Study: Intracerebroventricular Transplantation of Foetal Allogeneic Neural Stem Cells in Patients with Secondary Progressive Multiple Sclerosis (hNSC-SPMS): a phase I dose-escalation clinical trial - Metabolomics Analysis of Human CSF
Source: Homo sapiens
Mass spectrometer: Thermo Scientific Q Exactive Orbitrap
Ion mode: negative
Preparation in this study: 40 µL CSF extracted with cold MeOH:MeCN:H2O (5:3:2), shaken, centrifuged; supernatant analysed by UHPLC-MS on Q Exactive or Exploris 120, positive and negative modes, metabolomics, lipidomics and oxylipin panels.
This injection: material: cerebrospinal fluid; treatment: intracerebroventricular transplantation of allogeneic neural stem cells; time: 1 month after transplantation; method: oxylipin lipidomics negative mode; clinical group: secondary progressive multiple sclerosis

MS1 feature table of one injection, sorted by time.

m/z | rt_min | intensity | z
499.0457 | 4.48 | 8.4e4 | -
501.0514 | 4.48 | 8.2e4 | -
482.1069 | 4.48 | 8.2e4 | -
483.0595 | 4.48 | 7.6e4 | -
478.0916 | 4.48 | 6.3e4 | -
493.9980 | 4.48 | 6.2e4 | -
473.0290 | 4.48 | 5.7e4 | -
465.1109 | 4.48 | 4.7e4 | -
421.0313 | 4.48 | 4.6e4 | -
279.1636 | 4.48 | 1.3e5 | -
433.0127 | 4.48 | 1.3e5 | 1
525.0388 | 4.48 | 6.6e4 | -
503.0491 | 4.48 | 4.6e4 | -
353.2008 | 4.49 | 2.5e5 | 1
379.1560 | 4.49 | 2.3e5 | -
523.0615 | 4.49 | 1.4e5 | 1
432.0334 | 4.49 | 4.7e4 | -
137.0262 | 4.49 | 4.4e4 | -
227.1650 | 4.49 | 4.3e4 | -
369.1269 | 4.49 | 4.2e4 | -
360.9721 | 4.49 | 3.3e4 | -
132.9223 | 4.49 | 2.7e4 | -
323.1688 | 4.49 | 2.6e4 | -
388.2702 | 4.49 | 1.0e5 | -
493.0703 | 4.49 | 4.8e4 | -
595.1215 | 4.49 | 2.5e4 | -
436.0312 | 4.50 | 6.4e4 | -
729.4800 | 4.50 | 3.1e4 | -
451.0229 | 4.51 | 8.0e4 | 1
416.3380 | 4.51 | 5.4e4 | -
313.2384 | 4.51 | 5.1e4 | -
148.8203 | 4.51 | 3.2e4 | -
187.1333 | 4.51 | 2.8e4 | -
298.1566 | 4.51 | 2.8e4 | -
134.0348 | 4.51 | 2.7e4 | -
409.2728 | 4.51 | 5.6e4 | 1
128.0341 | 4.51 | 3.0e4 | -
269.1509 | 4.51 | 2.6e4 | -
315.2542 | 4.51 | 2.3e4 | -
447.0642 | 4.52 | 2.8e5 | 1
